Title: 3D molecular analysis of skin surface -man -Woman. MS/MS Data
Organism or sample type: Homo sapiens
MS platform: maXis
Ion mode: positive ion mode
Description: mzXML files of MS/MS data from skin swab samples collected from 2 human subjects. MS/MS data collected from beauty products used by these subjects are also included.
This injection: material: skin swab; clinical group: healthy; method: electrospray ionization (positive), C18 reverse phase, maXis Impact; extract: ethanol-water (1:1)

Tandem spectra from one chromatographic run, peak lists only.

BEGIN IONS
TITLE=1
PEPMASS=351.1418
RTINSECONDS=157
142.0647 137
149.0464 134
153.0724 163
215.0617 166
233.0266 156
239.9677 140
244.0047 166
307.0950 134
333.2126 150
351.1419 999
END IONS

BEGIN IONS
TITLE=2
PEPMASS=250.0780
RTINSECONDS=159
156.1134 403
162.1003 447
183.1984 380
185.0374 380
193.0847 418
198.1058 380
209.9903 403
223.1477 440
233.8476 515
250.0755 999
END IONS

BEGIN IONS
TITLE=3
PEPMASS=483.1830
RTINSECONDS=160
205.0764 280
222.0610 428
315.1225 486
341.0760 291
433.2866 270
442.7664 322
453.1747 301
473.1540 275
479.0336 333
483.1856 999
END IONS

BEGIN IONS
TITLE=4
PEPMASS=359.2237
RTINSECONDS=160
81.1125 592
131.0619 518
156.1185 481
188.0737 555
197.1182 509
205.0997 472
316.6580 509
341.1940 472
357.2046 657
359.2269 999
END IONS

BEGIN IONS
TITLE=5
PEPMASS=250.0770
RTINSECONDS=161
117.0733 686
157.0861 745
163.1129 775
178.9192 835
187.0951 790
208.1315 865
223.0110 731
229.0458 775
232.1374 790
250.0750 999
END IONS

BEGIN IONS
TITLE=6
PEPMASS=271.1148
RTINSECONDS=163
127.0759 129
184.0533 152
209.0743 137
213.0827 129
216.1400 134
252.0532 171
253.1730 137
255.1528 158
269.1098 139
271.1143 999
END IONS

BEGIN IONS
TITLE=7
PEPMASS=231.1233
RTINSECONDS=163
119.0845 278
121.1040 284
135.9504 333
157.0806 290
157.1321 290
190.9613 321
195.1004 370
196.1359 302
213.1071 561
231.1257 999
END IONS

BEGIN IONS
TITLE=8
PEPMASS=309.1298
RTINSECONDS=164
122.8756 225
139.0893 261
177.0898 261
185.0753 256
227.0382 246
270.0313 302
290.0708 241
307.1118 307
307.2031 271
309.1308 999
END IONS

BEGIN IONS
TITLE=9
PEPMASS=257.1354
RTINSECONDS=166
111.0818 149
117.0691 119
188.1802 125
197.0787 133
219.1142 135
232.9417 133
233.0298 114
239.1384 146
255.1353 119
257.1372 999
END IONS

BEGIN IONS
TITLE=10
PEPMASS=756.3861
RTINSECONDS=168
118.9585 403
157.0623 395
168.0707 403
353.1785 462
456.6766 418
500.2719 999
592.3192 418
643.5562 455
648.6300 522
756.3808 507
END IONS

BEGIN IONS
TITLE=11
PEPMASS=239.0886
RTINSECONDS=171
96.0519 240
115.0607 245
119.0520 231
131.0506 236
133.0999 208
142.1503 208
147.0440 213
193.0711 254
219.1007 259
239.0898 999
END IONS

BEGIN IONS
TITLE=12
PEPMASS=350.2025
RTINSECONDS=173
111.0777 597
120.0857 620
135.0077 781
154.0640 666
161.0657 678
219.0200 643
237.1216 999
291.1209 999
293.1807 528
314.1735 586
END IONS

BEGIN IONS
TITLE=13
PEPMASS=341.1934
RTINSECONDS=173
141.0467 349
181.0494 999
182.0560 356
199.0538 329
279.2062 363
295.0613 342
321.0791 356
322.2069 349
338.1462 370
341.1923 657
END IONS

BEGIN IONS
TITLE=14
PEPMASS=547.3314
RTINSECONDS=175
181.0504 448
221.1397 496
367.6638 456
392.1806 471
503.3146 488
509.0529 583
527.0031 480
532.7984 496
545.1978 999
547.3357 703
END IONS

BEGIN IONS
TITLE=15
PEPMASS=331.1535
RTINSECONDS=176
122.0405 711
137.0598 693
151.0769 765
171.0875 603
181.0553 549
241.1224 603
285.1106 621
287.1281 693
292.0675 594
313.1411 999
END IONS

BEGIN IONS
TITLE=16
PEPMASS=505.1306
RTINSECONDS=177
97.0688 54
140.9568 52
164.1108 54
209.1500 178
262.1655 57
432.1078 52
467.5259 90
483.7146 49
502.3085 56
505.1314 999
END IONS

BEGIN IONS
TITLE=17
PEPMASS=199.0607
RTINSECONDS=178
95.0461 406
123.0426 398
125.0251 406
143.0009 466
155.0753 353
160.1502 451
161.0960 376
176.8145 368
179.1072 360
199.0605 999
END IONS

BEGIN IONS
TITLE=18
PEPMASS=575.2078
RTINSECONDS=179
160.0720 714
179.1083 761
181.0525 698
261.1578 777
329.1129 793
344.1781 698
375.1907 746
510.7018 999
568.9470 920
573.2702 951
END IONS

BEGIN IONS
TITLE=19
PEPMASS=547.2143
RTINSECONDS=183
176.1165 106
183.0234 85
199.0565 81
199.0790 95
267.1556 162
303.0870 99
308.1422 92
423.3030 87
536.9174 81
547.2117 999
END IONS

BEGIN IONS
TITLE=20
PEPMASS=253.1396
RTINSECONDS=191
109.0711 143
140.0816 132
179.0737 140
206.0924 162
207.1079 151
213.0469 126
215.0968 132
222.9992 129
231.1046 143
253.1412 999
END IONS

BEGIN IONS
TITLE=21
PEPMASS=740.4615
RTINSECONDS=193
263.1205 970
391.1962 742
439.2313 871
621.2268 785
666.4100 771
686.3468 828
697.0032 799
738.3263 899
738.8870 999
740.4673 856
END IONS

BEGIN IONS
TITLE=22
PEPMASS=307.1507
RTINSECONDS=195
125.0745 77
203.1488 66
227.0084 74
227.1237 93
229.1432 105
261.0937 75
291.2042 68
305.1168 86
305.1386 179
307.1520 999
END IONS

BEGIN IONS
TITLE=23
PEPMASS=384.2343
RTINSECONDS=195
133.0880 535
147.1405 348
177.1154 348
199.1199 404
221.1389 515
243.1502 504
308.1249 338
318.1190 272
382.2231 580
384.2368 999
END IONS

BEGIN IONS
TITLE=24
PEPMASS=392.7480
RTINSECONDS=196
123.0457 431
149.0204 999
153.0947 719
181.0874 454
199.1239 416
208.1374 416
276.1486 447
384.2324 598
384.7235 507
392.7486 946
END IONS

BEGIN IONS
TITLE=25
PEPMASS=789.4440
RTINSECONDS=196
221.0392 134
319.0497 140
349.1585 134
365.1968 137
419.2227 134
507.0434 154
559.0882 129
733.6959 154
787.3975 134
789.4462 999
END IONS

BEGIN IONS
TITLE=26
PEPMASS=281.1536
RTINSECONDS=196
107.0479 909
128.0583 470
133.1021 500
137.0946 480
146.0754 599
183.1528 519
194.0042 500
198.9528 490
249.1487 460
279.1275 999
END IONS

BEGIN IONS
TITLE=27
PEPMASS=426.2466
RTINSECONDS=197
209.1262 284
230.1587 289
254.1335 271
265.1645 263
312.1202 284
381.0908 301
417.2416 999
417.7383 396
424.1995 349
426.2471 276
END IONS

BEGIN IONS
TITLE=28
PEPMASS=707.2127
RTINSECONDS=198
161.0591 633
181.0487 999
193.1292 594
365.1914 722
459.0531 603
599.3100 643
622.3083 583
628.3450 692
679.5280 554
690.3303 564
END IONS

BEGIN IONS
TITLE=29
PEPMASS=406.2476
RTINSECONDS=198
103.0441 356
133.0864 420
149.0610 433
177.1100 452
183.0800 369
221.1389 999
243.1475 579
287.1748 369
386.2675 375
406.2492 999
END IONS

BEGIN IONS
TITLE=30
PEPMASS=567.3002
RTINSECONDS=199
132.0777 218
194.0456 222
201.1116 226
261.1242 256
283.1516 333
556.3023 348
564.8200 348
565.3150 348
565.3235 234
567.2961 999
END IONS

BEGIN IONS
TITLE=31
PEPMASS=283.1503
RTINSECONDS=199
117.0454 154
155.1031 132
166.9709 146
207.1737 149
228.1041 140
245.1532 143
247.1046 138
281.1048 143
281.1629 213
283.1500 999
END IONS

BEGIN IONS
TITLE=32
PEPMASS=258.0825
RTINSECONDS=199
121.0646 666
134.0152 894
135.1117 736
152.9592 806
197.0484 754
214.1318 894
221.1190 736
223.1300 841
238.1370 999
242.1121 771
END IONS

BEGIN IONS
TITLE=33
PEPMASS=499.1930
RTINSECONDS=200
133.9668 136
185.0835 118
219.0170 125
229.0532 141
280.1514 161
283.1038 120
318.8257 166
414.0515 141
497.1841 149
499.1925 999
END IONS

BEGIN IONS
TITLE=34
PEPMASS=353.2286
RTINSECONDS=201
137.0643 183
216.0816 192
237.1002 225
259.1389 235
328.1030 249
335.2576 183
351.1322 202
351.1803 830
351.2441 220
353.2293 999
END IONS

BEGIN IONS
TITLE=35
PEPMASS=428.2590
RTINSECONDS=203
155.0980 404
177.1132 999
199.1239 420
243.1444 404
257.0638 480
367.1449 488
376.1163 427
397.1065 770
425.1227 420
425.9154 404
END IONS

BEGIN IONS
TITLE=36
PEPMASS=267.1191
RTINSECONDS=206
117.0733 130
137.1354 118
153.0874 192
197.1099 112
203.0239 110
216.0611 112
229.2146 112
249.1163 188
265.1415 172
267.1189 999
END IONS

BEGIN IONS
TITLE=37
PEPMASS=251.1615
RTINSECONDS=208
94.8793 107
115.9670 111
135.1186 111
164.8382 115
205.1277 102
207.1422 102
217.1536 102
220.0932 111
249.1477 190
251.1621 999
END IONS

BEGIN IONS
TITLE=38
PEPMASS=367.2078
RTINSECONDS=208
193.0903 140
206.0894 151
234.1247 138
243.1537 138
251.1248 406
307.1131 164
307.1857 140
309.1674 401
365.1435 198
367.2100 999
END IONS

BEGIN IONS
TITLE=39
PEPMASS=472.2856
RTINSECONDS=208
108.8426 599
167.1124 599
177.1163 620
191.1154 642
195.1172 536
221.1367 999
245.1875 642
274.1216 568
299.9079 557
469.2949 925
END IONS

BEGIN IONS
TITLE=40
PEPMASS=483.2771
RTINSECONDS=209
83.9382 532
188.0989 551
221.1308 681
275.1539 495
325.2719 588
451.1767 551
478.9117 551
480.8028 878
481.2808 570
483.2704 999
END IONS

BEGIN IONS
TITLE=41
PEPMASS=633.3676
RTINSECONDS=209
133.0814 999
175.1486 578
251.1631 715
349.1992 568
359.1843 558
401.0703 558
591.6462 607
622.8492 676
628.8187 783
630.0919 578
END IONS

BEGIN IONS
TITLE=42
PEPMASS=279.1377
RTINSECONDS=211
115.0542 720
119.0889 675
120.0856 764
131.0528 764
181.0901 690
211.0676 793
225.0900 999
226.1007 705
261.1322 690
277.1482 720
END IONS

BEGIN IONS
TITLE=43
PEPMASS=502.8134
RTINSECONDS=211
133.1021 529
135.1187 389
188.0983 375
254.1366 367
276.1650 455
302.0451 367
373.1525 433
418.1516 404
501.2787 411
502.8069 999
END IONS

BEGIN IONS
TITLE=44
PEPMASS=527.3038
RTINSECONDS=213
122.9970 245
221.1330 381
262.1236 257
339.7068 233
505.2923 245
524.8195 381
525.2944 465
525.3298 722
525.3823 229
527.2972 999
END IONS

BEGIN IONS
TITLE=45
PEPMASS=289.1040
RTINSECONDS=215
105.0028 510
150.1369 542
173.0557 617
194.0927 531
207.1049 584
210.1462 510
218.1077 563
231.1439 553
273.1570 627
289.1036 999
END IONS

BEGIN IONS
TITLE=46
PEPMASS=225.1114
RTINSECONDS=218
111.0461 349
138.9648 349
186.9589 349
187.0732 373
190.0602 341
191.1482 349
195.0670 389
209.1288 389
209.1491 999
225.1124 476
END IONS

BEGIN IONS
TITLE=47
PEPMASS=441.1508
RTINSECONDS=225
102.0706 274
144.0727 249
149.0245 244
155.0930 240
166.0899 382
181.1248 236
221.1285 236
291.1326 236
395.1022 279
441.1504 999
END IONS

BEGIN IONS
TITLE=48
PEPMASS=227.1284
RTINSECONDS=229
108.0572 278
114.9577 284
163.1106 477
172.0885 278
177.1429 284
190.1345 278
209.1181 999
212.1640 312
215.0736 335
227.1294 505
END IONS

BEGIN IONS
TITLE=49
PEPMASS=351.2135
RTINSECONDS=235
135.0862 62
165.0247 61
207.0991 63
223.1447 52
292.2169 53
315.1888 55
329.0190 45
347.4237 48
349.1954 61
351.2130 999
END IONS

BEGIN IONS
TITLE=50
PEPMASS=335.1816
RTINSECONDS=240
165.0529 227
167.0635 187
182.0743 165
189.1287 192
247.0813 165
263.0654 183
317.1683 178
333.1191 227
333.1765 178
335.1846 999
END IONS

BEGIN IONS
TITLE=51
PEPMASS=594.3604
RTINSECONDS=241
221.1436 639
265.1712 410
305.1068 360
327.1266 360
367.1334 391
392.2040 385
417.1489 999
591.2722 534
591.3115 589
592.3203 565
END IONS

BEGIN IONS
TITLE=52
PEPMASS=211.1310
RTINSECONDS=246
133.1043 266
139.0424 294
169.0707 233
174.0788 328
175.1544 266
181.0874 222
199.0762 322
201.1425 244
209.0829 261
211.1296 999
END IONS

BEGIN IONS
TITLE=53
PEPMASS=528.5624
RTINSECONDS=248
137.0502 527
199.1205 618
234.1307 599
286.1624 545
292.8262 527
301.8410 999
316.8563 572
349.1917 536
356.2108 572
466.5709 636
END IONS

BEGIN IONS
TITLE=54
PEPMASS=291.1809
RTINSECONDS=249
94.0399 401
139.1081 345
143.8184 331
153.0922 345
160.1301 999
170.0607 352
171.1033 359
183.0988 331
243.1196 380
272.3255 345
END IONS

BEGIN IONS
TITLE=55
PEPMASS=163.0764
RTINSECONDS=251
105.0322 390
121.9706 356
122.9749 330
124.0077 364
132.0502 364
144.9973 322
146.0873 347
147.0463 364
161.1051 694
163.0761 999
END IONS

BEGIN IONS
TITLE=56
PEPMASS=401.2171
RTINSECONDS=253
97.1059 319
162.0724 340
227.1210 272
259.1547 272
268.8389 288
293.0782 267
307.1472 272
373.0945 272
383.2847 277
401.2218 999
END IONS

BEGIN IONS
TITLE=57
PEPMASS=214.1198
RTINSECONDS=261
131.0027 195
139.0401 485
150.1345 246
169.1251 261
193.9874 304
214.1215 999
END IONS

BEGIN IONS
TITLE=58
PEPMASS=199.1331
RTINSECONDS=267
107.0860 596
125.0993 474
135.0777 999
144.0404 424
158.9736 616
171.1421 434
180.1085 484
188.1228 434
191.0906 424
199.1355 959
END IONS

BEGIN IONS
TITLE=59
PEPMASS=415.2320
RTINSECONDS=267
109.0661 127
130.9731 119
171.0965 127
174.0599 117
189.1123 152
227.1255 223
355.7640 117
359.1429 117
377.2673 129
415.2325 999
END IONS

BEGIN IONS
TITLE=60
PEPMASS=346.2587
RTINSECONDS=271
105.0681 300
156.0489 279
160.0670 295
204.0177 295
253.2237 311
271.2243 289
310.2391 279
312.2221 262
328.2441 999
329.2472 300
END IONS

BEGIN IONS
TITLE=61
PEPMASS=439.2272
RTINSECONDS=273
177.1043 524
227.1492 534
229.1391 495
352.1956 574
365.0428 495
365.1721 633
430.2553 564
431.7468 544
437.1186 524
437.2427 999
END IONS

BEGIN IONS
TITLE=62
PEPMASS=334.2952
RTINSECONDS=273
138.0629 298
159.1191 320
195.1032 313
211.1426 425
247.0764 291
254.8890 403
255.1305 291
319.2271 373
332.2869 291
334.2948 999
END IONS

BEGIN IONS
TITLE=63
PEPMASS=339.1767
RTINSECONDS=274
99.0473 116
157.0922 162
167.1061 141
203.1827 114
245.0099 141
265.1028 138
280.9546 138
318.1045 124
337.1071 274
339.1777 999
END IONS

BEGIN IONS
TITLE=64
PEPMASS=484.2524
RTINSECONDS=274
155.0981 805
189.1067 999
221.1308 874
222.8000 874
262.1815 832
266.8229 777
267.1644 916
353.2347 791
360.0372 944
466.3002 818
END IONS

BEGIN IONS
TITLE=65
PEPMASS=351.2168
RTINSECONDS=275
119.0128 149
128.8590 143
253.0559 146
263.1557 155
291.1124 146
306.1297 143
309.0862 143
322.1818 146
349.1935 331
351.2140 999
END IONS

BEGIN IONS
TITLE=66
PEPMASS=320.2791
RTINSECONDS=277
194.9030 333
212.1068 346
233.1118 346
266.2479 455
284.2666 365
302.2688 858
303.2779 455
313.1336 352
318.1653 487
320.2797 999
END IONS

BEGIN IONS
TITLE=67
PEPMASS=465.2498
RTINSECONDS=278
267.1580 830
271.2166 880
279.8117 999
296.1528 948
332.1637 830
349.1732 965
373.2025 880
412.4372 965
463.2739 897
463.2804 914
END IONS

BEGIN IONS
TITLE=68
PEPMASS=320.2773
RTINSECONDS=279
177.1296 740
237.1001 870
249.0293 685
249.1455 685
251.8701 999
261.0999 685
266.2122 814
293.1602 925
302.2847 888
318.2751 759
END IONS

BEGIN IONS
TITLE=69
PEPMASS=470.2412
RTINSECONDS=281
140.0674 762
218.1372 813
219.1701 999
227.1253 863
261.1514 982
287.1834 965
348.3629 931
357.2032 830
388.1825 948
468.2921 847
END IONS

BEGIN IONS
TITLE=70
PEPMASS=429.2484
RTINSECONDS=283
123.0831 573
269.1589 595
275.1375 573
292.0639 673
309.1946 561
316.0456 573
342.1320 775
344.2298 550
415.2305 573
427.2490 999
END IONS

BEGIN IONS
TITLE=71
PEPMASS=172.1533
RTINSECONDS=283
101.0578 90
110.9769 111
128.1087 77
129.1166 92
132.0055 88
142.1230 190
143.0818 84
154.9965 82
157.1097 73
172.1500 999
END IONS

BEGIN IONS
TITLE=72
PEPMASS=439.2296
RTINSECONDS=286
175.1512 293
183.1014 141
209.8692 135
274.8402 149
315.1863 135
351.0871 155
353.2308 152
437.2100 149
437.2731 149
439.2313 999
END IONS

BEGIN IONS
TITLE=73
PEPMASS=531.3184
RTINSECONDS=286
135.0042 805
162.0318 694
273.1536 999
352.1693 652
369.2795 694
410.2415 721
433.2574 777
456.3363 749
501.7820 666
519.5094 708
END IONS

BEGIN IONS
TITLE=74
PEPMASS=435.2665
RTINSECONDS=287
143.1102 146
145.0883 129
155.0732 129
197.1153 120
310.1189 132
333.8593 156
399.2450 122
418.2672 168
433.2516 328
435.2700 999
END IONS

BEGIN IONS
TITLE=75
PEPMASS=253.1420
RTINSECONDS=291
135.1162 324
153.1191 303
158.0539 289
163.0670 386
207.1134 310
211.9878 344
221.0951 420
237.1275 365
251.1684 324
253.1427 999
END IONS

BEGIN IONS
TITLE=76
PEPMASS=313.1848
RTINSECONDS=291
125.0995 365
216.1253 396
219.1729 412
250.2176 365
253.1369 563
254.0444 365
279.1852 373
280.3043 389
302.1659 365
313.1818 999
END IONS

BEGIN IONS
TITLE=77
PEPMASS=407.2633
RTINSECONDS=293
189.9945 999
214.1026 883
277.0917 922
278.9799 845
284.1829 999
353.6612 941
360.0712 845
369.2260 961
370.1674 922
389.3718 845
END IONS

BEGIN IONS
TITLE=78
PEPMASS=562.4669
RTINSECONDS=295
169.0836 537
299.2832 838
306.1679 634
316.2821 999
319.9386 644
382.2373 580
414.2050 569
447.2668 784
500.9932 655
560.3062 774
END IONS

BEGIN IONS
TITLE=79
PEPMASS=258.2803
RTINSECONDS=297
131.0779 906
170.1100 370
175.9925 574
197.1155 611
223.0557 703
224.1002 796
239.1700 759
251.1253 999
256.1680 906
258.2763 906
END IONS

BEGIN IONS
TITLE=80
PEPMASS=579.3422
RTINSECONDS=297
171.1447 467
278.1032 367
333.1982 381
351.0538 410
435.2276 417
463.2588 532
577.2868 661
577.3333 999
577.3763 431
579.3493 905
END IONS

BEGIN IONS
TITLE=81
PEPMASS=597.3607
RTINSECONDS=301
191.7708 427
267.0701 379
302.9866 367
424.2602 361
432.0530 337
457.4638 421
554.1625 337
594.3162 457
595.3367 963
597.3663 999
END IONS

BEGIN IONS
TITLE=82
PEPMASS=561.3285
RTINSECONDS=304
126.0975 394
177.1349 462
304.2837 409
334.2235 416
335.0937 409
387.2368 477
525.3108 999
543.3106 590
548.6296 401
559.3138 946
END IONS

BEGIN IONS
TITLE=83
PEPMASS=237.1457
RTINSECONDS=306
115.9541 307
132.0068 209
150.0979 230
152.9641 236
164.0674 291
211.2121 274
217.0187 220
235.0910 170
235.1337 247
237.1450 999
END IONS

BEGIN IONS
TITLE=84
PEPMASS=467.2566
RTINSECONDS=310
169.1329 405
180.1486 465
208.1040 474
283.1640 439
293.1657 577
346.2230 388
419.2226 491
453.3401 672
465.2469 620
467.2604 999
END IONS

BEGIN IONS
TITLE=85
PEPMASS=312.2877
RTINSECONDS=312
135.0470 434
137.1412 535
212.9628 504
221.9100 616
231.0685 404
254.2480 959
269.1199 414
294.2819 999
296.2282 646
301.1812 474
END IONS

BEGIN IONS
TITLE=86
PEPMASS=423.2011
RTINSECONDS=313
101.9763 623
205.0824 926
287.1871 637
362.0154 680
403.2499 796
405.2667 724
420.7565 666
421.2281 999
421.2391 709
421.2941 695
END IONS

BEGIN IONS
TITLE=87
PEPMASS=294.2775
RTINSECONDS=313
116.0657 449
123.0833 302
137.0970 333
142.1195 325
152.1114 349
160.1323 999
161.1391 426
191.0386 294
253.1068 318
294.2773 720
END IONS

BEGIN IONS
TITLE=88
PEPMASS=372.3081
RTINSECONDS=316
150.9549 540
255.2506 393
268.1770 565
268.2747 418
311.2065 393
313.2037 450
313.2130 426
317.1929 410
352.9355 426
372.3112 999
END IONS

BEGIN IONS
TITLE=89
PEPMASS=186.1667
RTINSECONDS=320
82.8732 217
128.1146 197
140.1123 265
142.1230 401
153.9059 326
156.0763 313
170.0629 177
182.1442 313
186.1651 999
END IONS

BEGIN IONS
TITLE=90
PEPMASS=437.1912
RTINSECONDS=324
149.0219 99
166.0951 88
171.1134 77
226.2114 92
279.0298 104
360.2034 86
371.1943 83
434.3851 110
435.2758 164
437.1905 999
END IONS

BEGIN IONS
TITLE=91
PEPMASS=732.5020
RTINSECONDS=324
137.0595 272
145.0252 272
165.0682 256
177.0555 455
199.1717 282
213.0992 288
318.3008 999
349.1880 277
436.2495 298
481.3363 267
END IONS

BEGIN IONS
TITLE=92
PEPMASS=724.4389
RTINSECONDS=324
225.0157 617
244.1322 595
277.1017 542
287.0856 574
335.2108 500
437.1902 999
525.5922 553
671.3453 553
689.6295 606
720.4514 553
END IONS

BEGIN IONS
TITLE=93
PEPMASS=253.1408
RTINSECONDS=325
136.0223 178
148.0810 205
167.9957 151
173.0112 151
200.1362 172
214.1201 135
237.2165 151
251.1883 172
251.2104 151
253.1406 999
END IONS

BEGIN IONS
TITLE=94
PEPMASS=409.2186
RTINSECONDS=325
142.0742 206
159.0464 222
271.1051 214
287.1429 197
321.1930 226
321.9924 234
347.2383 222
398.7302 210
407.2395 329
409.2151 999
END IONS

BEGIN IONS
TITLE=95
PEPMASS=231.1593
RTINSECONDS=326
121.0755 256
129.0895 226
185.1149 999
186.1205 453
203.1284 418
204.1329 276
210.0481 207
217.1506 266
229.1619 241
229.2416 221
END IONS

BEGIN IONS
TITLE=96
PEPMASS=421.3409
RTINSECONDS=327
129.1550 318
135.1255 329
228.0589 358
238.2198 318
318.2776 999
319.2842 572
330.0342 370
363.1543 462
419.2844 364
421.3373 399
END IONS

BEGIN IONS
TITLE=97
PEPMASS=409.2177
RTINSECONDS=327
192.9935 186
195.1004 199
269.1098 220
324.1709 212
354.9873 190
356.9887 207
365.1227 190
377.3042 237
407.2350 318
409.2238 999
END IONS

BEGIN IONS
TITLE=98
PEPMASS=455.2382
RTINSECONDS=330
136.0759 129
163.0803 121
263.1947 134
310.6735 142
319.1920 121
367.2177 132
371.1487 142
417.0660 145
453.2440 247
455.2385 999
END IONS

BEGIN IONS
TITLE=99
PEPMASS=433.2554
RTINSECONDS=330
108.0903 377
169.1434 459
191.0358 516
195.1368 377
208.0973 360
237.1449 999
238.1556 377
281.0483 369
326.0804 418
431.2926 540
END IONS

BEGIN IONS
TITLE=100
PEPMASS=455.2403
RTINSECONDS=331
134.9198 211
196.0942 229
221.1309 211
334.1762 246
367.1908 220
423.3729 206
433.7426 215
452.3365 229
453.2462 350
455.2392 999
END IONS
